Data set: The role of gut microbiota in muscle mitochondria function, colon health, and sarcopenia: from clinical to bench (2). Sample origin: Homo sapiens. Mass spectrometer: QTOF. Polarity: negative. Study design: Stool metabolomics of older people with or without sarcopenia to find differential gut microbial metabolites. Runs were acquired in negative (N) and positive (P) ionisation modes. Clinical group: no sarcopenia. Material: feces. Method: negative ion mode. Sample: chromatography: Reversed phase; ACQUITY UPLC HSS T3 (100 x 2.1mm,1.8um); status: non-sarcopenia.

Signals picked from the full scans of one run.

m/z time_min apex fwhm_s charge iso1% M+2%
193.035 0.74 3.4e3 2 - - -
352.860 0.74 3.3e3 2 - - -
488.791 0.74 2.8e3 3 - - -
504.766 0.74 2.6e3 2 - - -
214.892 0.74 2.3e3 2 - - -
198.918 0.74 2.2e3 2 - - -
229.012 0.74 2.0e3 2 - - -
624.724 0.74 1.9e3 2 - - -
586.767 0.74 1.9e3 2 - - -
602.742 0.74 1.8e3 2 - - -
450.835 0.74 1.8e3 2 - - -
640.698 0.74 1.5e3 2 - - -
98.974 0.74 1.5e3 2 - - -
146.046 0.75 6.2e4 2 1 3 -
110.985 0.75 5.4e3 2 - - -
185.022 0.75 3.3e3 2 - - -
80.965 0.75 2.1e3 2 - - -
308.098 0.75 1.8e3 2 - - -
102.056 0.76 1.1e4 2 - - -
88.041 0.76 5.7e3 4 - - -
128.036 0.76 4.5e3 2 - - -
191.056 0.76 2.5e3 2 - - -
152.986 0.76 2.0e3 2 - - -
172.062 0.76 1.8e3 2 - - -
120.064 0.76 1.5e4 2 1 5 -
131.082 0.76 3.9e3 3 - - -
118.051 0.76 2.8e3 2 - - -
174.088 0.76 2.4e3 2 - - -
179.056 0.76 2.0e3 2 - - -
104.036 0.76 1.6e3 2 - - -
281.978 0.76 1.4e3 3 - - -
145.062 0.76 1.4e3 3 - - -
129.067 0.77 8.4e3 4 - - -
145.098 0.77 3.4e3 4 - - -
184.002 0.77 2.8e3 2 - - -
314.904 0.77 2.5e3 5 - - -
202.067 0.77 1.5e3 2 - - -
218.040 0.77 1.3e3 2 - - -
201.025 0.78 2.5e3 3 1 18 14
412.881 0.78 1.7e3 3 - - -
428.855 0.78 1.5e3 3 - - -
227.044 0.78 1.3e3 2 - - -
141.017 0.79 4.4e4 2 1 3 -
156.991 0.79 4.1e4 2 1 3 5
59.015 0.79 2.1e4 3 1 2 -
434.947 0.79 4.3e3 2 - - -
352.944 0.79 4.1e3 2 - - -
450.921 0.79 3.9e3 2 - - -
336.970 0.79 3.3e3 2 - - -
238.994 0.79 1.9e3 2 - - -
532.924 0.79 1.8e3 2 - - -
548.897 0.79 1.7e3 2 - - -
418.974 0.79 1.7e3 2 - - -
254.968 0.79 1.7e3 2 - - -
630.900 0.79 1.6e3 2 - - -
320.997 0.79 1.3e3 2 - - -
114.056 0.81 8.2e3 2 1 5 -
171.077 0.81 5.7e3 2 - - -
119.035 0.81 4.1e3 2 - - -
100.041 0.81 3.0e3 2 - - -
101.025 0.81 2.5e3 2 - - -
980.014 0.81 2.5e3 5 1 22 -
231.099 0.81 2.3e3 5 - - -
159.078 0.81 1.9e3 4 - - -
220.082 0.81 1.5e3 3 - - -
146.046 0.82 1.8e4 2 1 4 -
172.062 0.82 5.3e3 3 - - -
173.093 0.82 3.5e3 2 - - -
334.075 0.82 2.5e3 1 - - -
217.119 0.82 1.8e3 2 - - -
187.108 0.82 1.4e3 3 - - -
174.041 0.83 2.5e4 2 1 6 -
116.072 0.83 7.9e3 3 - - -
128.036 0.83 7.1e3 4 1 6 -
130.051 0.83 6.0e3 2 - - -
132.031 0.83 3.5e3 2 - - -
175.062 0.83 3.4e3 2 - - -
217.082 0.83 3.1e3 2 - - -
245.114 0.83 2.0e3 3 - - -
161.045 0.83 1.8e3 3 - - -
256.059 0.83 1.8e3 2 - - -
105.019 0.83 1.3e3 3 - - -
177.040 0.84 2.9e3 3 - - -
115.004 0.84 2.7e3 3 - - -
137.036 0.84 1.3e3 2 - - -
158.046 0.84 1.3e3 4 - - -
78.960 0.85 1.4e5 11 - - -
96.969 0.85 9.0e4 17 - - -
133.015 0.85 3.5e3 3 - - -
216.051 0.85 3.5e3 3 - - -
213.088 0.85 3.2e3 3 - - -
245.067 0.85 3.0e3 2 - - -
191.056 0.85 2.8e3 3 - - -
128.072 0.85 2.6e3 3 - - -
495.182 0.85 2.1e3 2 - - -
243.062 0.85 2.1e3 2 - - -
272.079 0.85 1.8e3 3 - - -
110.985 0.85 1.8e3 3 - - -
231.051 0.85 1.7e3 3 - - -
233.066 0.85 1.5e3 3 - - -
